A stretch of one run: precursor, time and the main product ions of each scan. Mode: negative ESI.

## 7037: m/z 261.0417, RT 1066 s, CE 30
(129.0199,27%)
(130.0153,100%)
(131.0123,62%)
(216.0355,3%)
(217.0328,18%)
(218.0308,22%)
(219.0272,5%)
(240.9881,4%)
(243.0315,7%)
(244.0260,7%)
(261.0427,8%)

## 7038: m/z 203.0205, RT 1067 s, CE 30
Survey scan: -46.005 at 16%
(129.0197,7%)
(130.0166,20%)
(157.0151,37%)
(158.0108,100%)
(182.9854,4%)

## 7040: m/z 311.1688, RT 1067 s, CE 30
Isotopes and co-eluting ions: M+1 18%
(183.0113,1%)
(250.9942,1%)
(290.9866,1%)
(311.1695,100%)

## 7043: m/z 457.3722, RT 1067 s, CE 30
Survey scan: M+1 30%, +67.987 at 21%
(135.0476,2%)
(295.2470,8%)
(313.2574,19%)
(331.2687,20%)
(332.2710,2%)
(367.3055,8%)
(385.3156,59%)
(386.3150,8%)
(457.3707,100%)

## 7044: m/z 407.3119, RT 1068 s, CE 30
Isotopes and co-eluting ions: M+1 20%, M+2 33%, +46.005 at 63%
(53.0044,47%)
(110.1011,45%)
(137.8515,50%)
(172.8802,48%)
(284.2963,49%)
(366.9788,100%)

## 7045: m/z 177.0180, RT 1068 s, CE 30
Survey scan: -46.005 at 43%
(52.9364,6%)
(69.9062,44%)
(72.9278,7%)
(92.9946,100%)
(113.0008,89%)
(130.1278,7%)
(131.0132,35%)
(132.0118,47%)
(137.0004,9%)
(141.8673,46%)
(159.8772,8%)
(177.0167,38%)

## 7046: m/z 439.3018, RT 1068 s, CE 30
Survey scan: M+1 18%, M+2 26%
(86.9121,52%)
(130.0813,51%)
(195.8776,62%)
(378.9812,100%)

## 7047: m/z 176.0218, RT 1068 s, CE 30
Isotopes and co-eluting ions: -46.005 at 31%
(61.9214,7%)
(62.9873,10%)
(92.9946,59%)
(113.0006,52%)
(118.9647,16%)
(130.0166,27%)
(131.0137,10%)
(146.9594,100%)
(154.9915,17%)
(160.9758,7%)
(176.0206,30%)

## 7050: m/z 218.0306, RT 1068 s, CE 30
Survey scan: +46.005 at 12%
(86.0085,2%)
(87.0052,6%)
(130.0166,1%)
(135.0056,2%)
(144.0314,13%)
(145.0283,10%)
(155.0116,1%)
(171.0302,2%)
(172.0274,31%)
(173.0226,36%)
(178.9927,2%)
(189.0215,1%)
(198.9823,2%)
(201.0158,1%)
(218.0310,100%)

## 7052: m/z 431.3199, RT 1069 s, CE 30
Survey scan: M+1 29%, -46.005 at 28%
(140.9438,64%)
(168.1542,66%)
(263.0109,82%)
(306.9795,100%)
(350.9910,85%)

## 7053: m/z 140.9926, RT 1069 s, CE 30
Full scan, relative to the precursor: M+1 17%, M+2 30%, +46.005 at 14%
(50.1790,85%)
(62.4493,93%)
(95.8238,87%)
(106.1612,100%)
(113.4098,88%)

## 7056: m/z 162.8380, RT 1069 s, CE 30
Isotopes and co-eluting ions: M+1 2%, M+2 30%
(51.9157,1%)
(72.9614,1%)
(89.0033,3%)
(92.9938,3%)
(118.9918,18%)
(131.0137,1%)
(142.9910,8%)
(150.1481,1%)
(153.1845,1%)
(162.8379,100%)

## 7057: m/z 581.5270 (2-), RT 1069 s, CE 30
(168.9617,100%)
(169.9618,7%)
(186.9727,3%)
(436.9984,3%)
(501.1410,9%)
(502.1415,4%)
(534.2913,4%)
(535.5241,14%)
(537.2777,12%)
(549.3504,4%)

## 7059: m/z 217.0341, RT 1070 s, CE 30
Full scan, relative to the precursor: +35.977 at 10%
(70.0610,8%)
(85.0125,2%)
(86.0085,6%)
(87.0051,3%)
(113.0030,3%)
(133.0090,3%)
(143.0348,9%)
(144.0316,16%)
(152.9959,4%)
(171.0302,20%)
(172.0274,55%)
(176.9971,3%)
(197.0031,2%)
(199.0223,3%)
(200.0193,3%)
(217.0328,100%)

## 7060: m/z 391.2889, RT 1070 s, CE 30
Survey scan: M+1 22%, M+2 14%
(72.9620,18%)
(76.9687,39%)
(94.0887,13%)
(94.9788,24%)
(203.0477,12%)
(247.0214,15%)
(266.9881,100%)
(286.9934,54%)
(304.9844,19%)
(310.9926,12%)
(327.2338,17%)
(330.9826,16%)
(350.9847,25%)

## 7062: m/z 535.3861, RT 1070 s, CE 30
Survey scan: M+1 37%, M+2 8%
(94.9789,20%)
(122.9746,3%)
(489.3795,100%)
(490.3882,15%)

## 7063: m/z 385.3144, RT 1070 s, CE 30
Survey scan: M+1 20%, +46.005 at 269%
(76.9687,1%)
(112.9837,1%)
(117.0353,1%)
(131.0151,1%)
(135.0475,5%)
(260.9956,1%)
(313.2571,2%)
(331.2687,14%)
(332.2715,1%)
(344.9757,1%)
(364.9865,1%)
(367.3057,6%)
(368.3093,1%)
(385.3156,100%)

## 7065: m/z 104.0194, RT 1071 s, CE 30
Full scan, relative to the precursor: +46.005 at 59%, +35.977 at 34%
(53.3265,72%)
(53.5618,70%)
(56.6706,80%)
(59.0124,86%)
(72.1077,100%)
(76.6972,70%)

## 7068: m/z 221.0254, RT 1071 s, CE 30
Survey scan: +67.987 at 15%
(58.9931,4%)
(89.0040,41%)
(130.0152,8%)
(131.0125,23%)
(137.0019,4%)
(144.0330,4%)
(145.0284,7%)
(149.0271,5%)
(154.9915,16%)
(157.0077,4%)
(161.9331,3%)
(174.0243,11%)
(175.0203,24%)
(176.0184,9%)
(177.8444,15%)
(180.9922,5%)
(184.8781,31%)
(185.8740,100%)
(190.0188,6%)
(191.0140,13%)

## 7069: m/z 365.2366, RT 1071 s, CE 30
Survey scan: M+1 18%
(72.9585,1%)
(96.9583,3%)
(181.9242,1%)
(184.9284,1%)
(221.0016,1%)
(259.0034,1%)
(259.3121,1%)
(260.9956,1%)
(266.9879,1%)
(277.0845,1%)
(297.2438,3%)
(324.9938,1%)
(344.9818,1%)
(365.2379,100%)

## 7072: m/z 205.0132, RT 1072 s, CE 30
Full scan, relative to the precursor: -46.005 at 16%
(130.0153,10%)
(131.0123,21%)
(158.0108,37%)
(159.0083,100%)

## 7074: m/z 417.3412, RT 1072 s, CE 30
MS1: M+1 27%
(69.9710,42%)
(76.9687,12%)
(94.9797,20%)
(104.0286,8%)
(131.0165,12%)
(133.0309,8%)
(147.0471,9%)
(149.0269,100%)
(272.9963,9%)
(283.8875,8%)
(293.0027,9%)
(345.2490,53%)
(356.9793,26%)
(376.9808,9%)

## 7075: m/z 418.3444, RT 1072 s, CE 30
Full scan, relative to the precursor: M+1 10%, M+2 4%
(82.9053,8%)
(94.9797,27%)
(147.0471,8%)
(149.0270,100%)
(170.0227,8%)
(175.1225,7%)
(248.9959,9%)
(255.0057,11%)
(275.0140,10%)
(338.9895,12%)
(345.2494,28%)
(346.2495,9%)
(378.9812,18%)

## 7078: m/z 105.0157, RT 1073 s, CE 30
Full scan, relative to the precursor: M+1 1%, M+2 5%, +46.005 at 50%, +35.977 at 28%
(65.4885,27%)
(70.4963,100%)
(75.1147,24%)
(80.2064,23%)
(84.1427,23%)
(94.3229,25%)
(97.7171,38%)

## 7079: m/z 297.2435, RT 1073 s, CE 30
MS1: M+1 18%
(71.0486,4%)
(251.2395,2%)
(253.2534,45%)
(254.2575,5%)
(256.9831,1%)
(279.2317,9%)
(297.2438,100%)

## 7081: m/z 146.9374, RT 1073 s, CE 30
(54.0726,39%)
(71.3781,92%)
(79.3200,50%)
(87.4642,44%)
(102.9472,100%)
(115.3062,45%)

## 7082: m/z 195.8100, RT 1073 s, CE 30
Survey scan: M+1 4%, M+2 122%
(92.9275,4%)
(130.9910,37%)
(154.9915,4%)
(160.8403,100%)
(164.8350,4%)
(174.9995,3%)
(195.8100,97%)

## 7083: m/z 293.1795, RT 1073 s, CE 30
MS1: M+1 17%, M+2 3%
(73.0289,1%)
(96.9584,13%)
(102.9997,1%)
(116.8386,1%)
(219.0268,1%)
(232.9823,1%)
(252.9899,1%)
(272.9963,2%)
(293.1788,100%)

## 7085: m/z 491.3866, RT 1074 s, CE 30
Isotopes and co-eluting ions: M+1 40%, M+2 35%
(76.9687,47%)
(149.0271,49%)
(366.9788,100%)
(390.9876,56%)
(461.1232,40%)

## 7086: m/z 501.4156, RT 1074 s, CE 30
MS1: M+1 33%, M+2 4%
(60.0440,14%)
(69.9496,100%)
(98.0404,13%)
(103.9180,15%)
(255.1526,17%)
(317.0031,34%)
(342.4012,18%)
(356.9729,22%)
(357.2610,16%)

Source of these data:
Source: Homo sapiens
Acquired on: Agilent 6545 QTOF
Preparation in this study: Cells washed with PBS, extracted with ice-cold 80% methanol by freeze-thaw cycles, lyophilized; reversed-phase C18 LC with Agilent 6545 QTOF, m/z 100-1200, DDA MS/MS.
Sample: genotype: KDM2B knockdown (shKDM2B); extract: 80% methanol; strain: MDA-MB-231; material: breast cancer cells; chromatography: Reversed phase; Agilent InfityLab Poroshell 120 SB-C18 (100 x 2.1mm, 2.7um)
Data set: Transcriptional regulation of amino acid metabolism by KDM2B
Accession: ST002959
